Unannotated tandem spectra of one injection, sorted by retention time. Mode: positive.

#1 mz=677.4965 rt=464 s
337.1130/0.11
338.1163/0.02
355.2900/0.01
365.1436/0.22
366.1472/0.05
675.4561/0.01
677.4960/1.00

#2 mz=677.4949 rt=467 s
337.1121/0.16
338.1161/0.03
361.2753/0.01
365.1432/0.32
366.1468/0.05
367.1512/0.01
675.4540/0.01
677.4942/1.00

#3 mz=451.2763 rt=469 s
89.0619/0.04
95.0884/0.04
107.0871/0.04
109.1044/0.04
121.1058/0.04
205.1620/0.07
215.1486/0.09
229.1607/0.06
233.1559/0.13
257.1962/0.04
383.3365/0.04
395.2107/0.11
396.2123/0.04
435.3378/0.07
448.2901/0.07
449.3251/0.11
451.2748/1.00

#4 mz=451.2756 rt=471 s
89.0606/0.07
133.0895/0.08
177.1198/0.05
229.1596/0.06
233.1549/0.05
239.1534/0.06
396.2137/0.04
435.3385/0.06
448.3174/0.04
449.2967/0.08
451.2753/1.00

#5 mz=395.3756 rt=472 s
81.0735/0.17
91.0564/0.08
93.0730/0.16
95.0877/0.21
97.1041/0.11
105.0724/0.25
107.0883/0.27
109.1036/0.18
117.0728/0.17
119.0876/0.24
121.1035/0.22
123.1201/0.10
131.0891/0.37
133.1050/0.52
135.1202/0.17
137.1356/0.12
143.0893/0.18
145.1051/1.00
146.1089/0.12
147.1196/0.62
148.1217/0.09
149.1331/0.10
157.1051/0.21
159.1198/0.95
160.1245/0.12
161.1372/0.24
171.1200/0.11
173.1382/0.32
185.1365/0.19
187.1498/0.10
199.1508/0.21
213.1668/0.15
227.1844/0.08
241.2015/0.15
255.2157/0.17
395.3744/0.79

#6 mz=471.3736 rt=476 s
147.1203/0.02
171.1055/0.03
189.1162/0.03
217.1357/0.03
383.3376/0.04
428.3460/0.02
437.3526/0.10
438.3534/0.04
453.3452/0.06
454.3453/0.05
455.3633/0.03
469.3553/0.04
471.3753/1.00

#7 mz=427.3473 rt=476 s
123.1219/0.03
179.0742/0.04
199.1460/0.03
225.0783/0.07
243.1739/0.03
273.2256/0.07
381.3225/0.20
382.3279/0.07
425.3508/0.05
427.3452/1.00

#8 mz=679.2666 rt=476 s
337.1111/0.46
338.1129/0.08
365.1433/1.00
366.1476/0.24
367.1489/0.03
677.4960/0.51

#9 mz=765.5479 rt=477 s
337.1109/0.05
338.1122/0.02
449.3125/0.34
450.3164/0.09
451.2801/0.08
452.2820/0.02
467.3191/0.01
762.4874/0.01
762.5304/0.01
763.4865/0.01
763.5193/0.02
765.5493/1.00

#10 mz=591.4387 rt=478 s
411.3707/1.00
412.3727/0.32
413.3789/0.04
429.3827/0.04
589.4409/0.77
591.4467/0.06

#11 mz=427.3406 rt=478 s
273.2239/0.03
340.2776/0.04
381.3229/0.16
425.3563/0.06
427.3470/1.00

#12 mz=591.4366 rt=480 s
411.3698/0.31
412.3754/0.09
589.4401/1.00
591.4406/0.05

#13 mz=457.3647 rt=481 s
107.0875/0.01
109.1036/0.01
119.0892/0.02
121.1049/0.03
123.1221/0.02
133.1026/0.02
135.1194/0.02
137.1344/0.01
149.1377/0.01
161.1359/0.03
173.1346/0.02
175.1512/0.03
187.1522/0.02
189.1659/0.02
191.1836/0.01
193.1603/0.03
203.1472/0.02
215.1460/0.03
283.2107/0.01
313.2593/0.02
393.3649/0.02
403.3447/0.05
419.3429/0.03
421.3539/0.30
422.3591/0.12
423.3626/0.02
437.3493/0.12
438.3522/0.03
439.3671/0.12
440.3694/0.05
455.2899/0.01
455.3606/0.67
457.3595/1.00

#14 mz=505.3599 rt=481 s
156.0790/0.02
337.1752/0.02
377.2072/0.03
433.2014/0.01
502.3904/0.23
503.3914/0.06
505.3584/1.00

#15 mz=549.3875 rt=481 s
337.1119/0.09
338.1098/0.03
381.1977/0.02
545.4155/0.03
546.4171/0.83
546.4997/0.03
547.3759/0.13
547.4211/0.24
549.3868/1.00

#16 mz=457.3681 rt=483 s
109.1031/0.05
121.1036/0.06
133.1026/0.07
135.1187/0.06
149.0596/0.04
149.1329/0.03
161.1340/0.06
173.1394/0.05
175.1527/0.06
187.1517/0.05
203.1465/0.04
203.1837/0.03
215.1457/0.06
225.1682/0.03
259.2107/0.03
283.2086/0.04
299.2425/0.03
313.2549/0.04
395.3076/0.05
403.3477/0.06
409.3548/0.04
419.3374/0.04
421.3549/0.47
422.3623/0.22
423.3614/0.03
437.3545/0.13
438.3542/0.05
439.3640/0.17
455.3596/1.00

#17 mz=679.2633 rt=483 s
337.1109/0.55
338.1129/0.10
365.1426/1.00
366.1469/0.25
367.1500/0.03
677.4939/0.41

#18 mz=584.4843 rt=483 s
89.0627/0.38
133.0880/1.00
177.1183/0.41
483.3711/0.52
558.0354/0.40
581.4052/0.31
582.3847/0.43
582.8827/0.25

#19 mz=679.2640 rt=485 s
243.1069/0.02
337.1116/0.57
338.1144/0.11
365.1427/1.00
366.1460/0.23
367.1485/0.03
677.4938/0.50

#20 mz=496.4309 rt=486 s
109.1029/0.21
121.0685/0.15
133.0848/0.27
177.1139/0.27
197.2318/0.14
283.1786/0.22
365.1996/0.38
441.2098/0.29
493.3384/1.00
494.3372/0.71

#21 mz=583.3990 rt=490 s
180.9932/0.10
263.0008/0.13
267.1650/0.07
337.1186/0.07
483.3811/0.12
580.3883/0.05
581.3231/0.07
581.4066/0.08
583.4029/1.00

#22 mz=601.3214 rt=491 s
159.0204/0.01
177.0312/0.02
179.0707/0.09
180.0760/0.01
197.0800/0.01
215.0473/0.01
233.0922/0.01
259.0384/0.14
260.0426/0.01
277.0484/0.01
315.1023/0.32
316.1057/0.04
317.1121/0.01
333.1114/0.01
365.1405/0.02
369.1144/0.02
371.1249/0.01
399.2005/0.01
415.1214/0.01
427.1907/0.02
443.1899/0.04
445.1990/0.01
471.1836/0.10
472.1872/0.03
489.1939/0.01
499.2507/0.10
500.2545/0.02
501.2652/0.05
502.2794/0.01
527.2476/0.15
528.2525/0.03
545.2590/0.17
546.2635/0.05
547.2595/0.01
599.4241/0.02
601.3214/1.00

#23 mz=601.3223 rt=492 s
159.0206/0.01
177.0318/0.02
179.0712/0.10
180.0720/0.01
213.0336/0.01
215.0479/0.02
259.0389/0.11
260.0451/0.02
287.1042/0.01
315.1024/0.34
316.1063/0.05
365.1397/0.01
369.1141/0.01
371.1265/0.01
397.1088/0.01
415.1212/0.01
425.1771/0.01
427.1935/0.02
443.1874/0.03
445.2012/0.02
453.1680/0.01
471.1840/0.08
472.1855/0.02
489.1923/0.01
499.2527/0.10
500.2525/0.02
501.2641/0.04
502.2748/0.01
527.2478/0.14
528.2509/0.04
529.2561/0.01
545.2601/0.14
546.2632/0.05
547.2653/0.01
599.4184/0.01
601.3218/1.00

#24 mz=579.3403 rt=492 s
145.0050/0.03
152.9965/0.06
162.9812/0.07
180.9924/0.41
181.9954/0.02
188.9960/0.03
191.0136/0.02
199.0032/0.06
216.9936/0.07
219.0098/0.11
235.0041/0.35
236.0087/0.02
237.0553/0.10
244.9888/0.18
262.9999/1.00
264.0034/0.08
265.0044/0.02
275.0753/0.03
281.0075/0.03
291.0688/0.04
293.1204/0.04
319.0628/0.15
337.0753/0.03
375.1272/0.07
393.1373/0.07
449.2008/0.10
576.4248/0.02
577.4161/0.02

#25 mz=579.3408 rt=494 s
134.9861/0.02
145.0090/0.03
152.9982/0.09
162.9823/0.08
180.9927/0.49
181.9958/0.02
188.9992/0.02
191.0135/0.04
199.0047/0.09
207.0088/0.03
216.9935/0.09
219.0097/0.09
235.0044/0.41
236.0084/0.04
237.0564/0.10
244.9884/0.22
245.9941/0.03
262.9996/1.00
264.0036/0.08
265.0051/0.02
275.0722/0.04
281.0083/0.03
291.0689/0.04
293.1186/0.03
319.0633/0.15
337.0757/0.04
375.1286/0.04
393.1338/0.04
449.2021/0.08

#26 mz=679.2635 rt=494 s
337.1111/0.52
338.1126/0.13
365.1418/1.00
366.1461/0.22
367.1467/0.03
393.0941/0.02
525.1909/0.02
581.2523/0.10
582.2581/0.04
637.3274/0.05
638.3198/0.03
677.4822/0.04

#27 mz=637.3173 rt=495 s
147.1193/0.07
239.0507/0.03
295.1127/0.02
325.2037/0.04
337.0292/0.26
337.1135/0.04
338.0326/0.03
393.0937/0.39
394.0952/0.07
469.1236/0.06
525.1887/0.37
526.1926/0.09
581.2537/1.00
582.2563/0.28
583.2621/0.07
637.3170/0.32

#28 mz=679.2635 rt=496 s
337.0365/0.03
337.1102/0.50
338.1147/0.11
365.1425/1.00
366.1454/0.24
367.1487/0.03
393.0928/0.03
525.1906/0.04
581.2521/0.17
582.2537/0.07
637.3156/0.13
638.3256/0.04
677.4571/0.03

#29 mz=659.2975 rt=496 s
136.0622/0.04
337.1113/0.04
656.4423/0.04
657.4654/0.38
659.2979/1.00

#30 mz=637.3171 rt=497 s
147.1199/0.08
189.1659/0.02
227.0511/0.03
239.0536/0.05
283.1141/0.02
325.2065/0.08
337.0285/0.27
337.1118/0.07
338.0349/0.05
393.0936/0.39
394.0953/0.06
469.1294/0.07
525.1881/0.33
526.1866/0.07
527.1968/0.03
581.1428/0.02
581.2523/1.00
582.2572/0.38
583.2578/0.08
634.4562/0.02
635.4565/0.03
637.3162/0.41

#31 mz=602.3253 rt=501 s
117.0946/0.16
179.0723/0.48
259.0377/0.70
261.1137/0.24
291.1621/0.13
315.1035/1.00
317.1758/0.15
365.1449/0.46
389.2495/0.13
443.1870/0.27
471.1898/0.33
499.2455/0.31
501.2655/0.18
505.2948/0.14
527.2452/0.66
545.2558/0.80
546.2668/0.15
599.4199/0.15
599.4623/0.17
600.4168/0.13
602.3241/0.95

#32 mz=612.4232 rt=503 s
304.1295/0.03
315.1033/0.05
317.1752/0.08
337.1091/0.05
389.2520/0.03
609.3430/0.05
609.4171/0.07
610.3486/0.04
610.4311/0.04
612.4232/1.00

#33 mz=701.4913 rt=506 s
337.1108/0.04
365.1426/0.04
698.4544/0.03
699.4590/0.03
699.5032/0.03
701.4910/1.00

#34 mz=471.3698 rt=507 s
119.0899/0.04
123.1190/0.04
147.1157/0.04
203.1868/0.04
307.1097/0.06
363.1815/0.05
425.3460/0.05
469.3406/0.06
471.3705/1.00

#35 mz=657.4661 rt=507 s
309.2849/0.02
337.1041/0.02
339.1145/0.02
611.4132/0.02
655.3749/0.02
655.4221/0.02
655.5121/0.04
657.4653/1.00

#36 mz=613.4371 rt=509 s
317.1825/0.06
528.3022/0.02
611.4111/0.18
611.9172/0.17
613.4391/1.00

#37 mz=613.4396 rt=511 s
317.1761/0.18
318.1874/0.07
505.2796/0.07
611.3338/0.05
611.4157/0.34
611.9149/0.29
613.4368/1.00

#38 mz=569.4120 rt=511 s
337.1077/0.04
368.3587/0.04
567.3736/0.07
569.4109/1.00

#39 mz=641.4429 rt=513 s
117.0931/0.02
283.2612/0.02
297.2846/0.03
305.1472/0.03
325.2080/0.16
326.2102/0.05
337.1098/0.13
338.1155/0.04
389.2544/0.03
638.4205/0.03
639.4276/0.04
641.4428/1.00

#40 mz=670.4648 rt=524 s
325.1993/0.08
365.1390/0.12
366.1419/0.04
667.4213/0.11
667.5219/0.16
668.4079/0.06
668.5279/0.04
670.4669/1.00

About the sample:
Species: Homo sapiens
Mass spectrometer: maXis
Preparation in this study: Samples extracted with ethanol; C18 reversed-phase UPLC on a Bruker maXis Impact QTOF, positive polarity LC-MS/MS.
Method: C18 RP-UPLC maXis Impact positive mode
Clinical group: healthy late preterm infant
Material: skin swab
Tags: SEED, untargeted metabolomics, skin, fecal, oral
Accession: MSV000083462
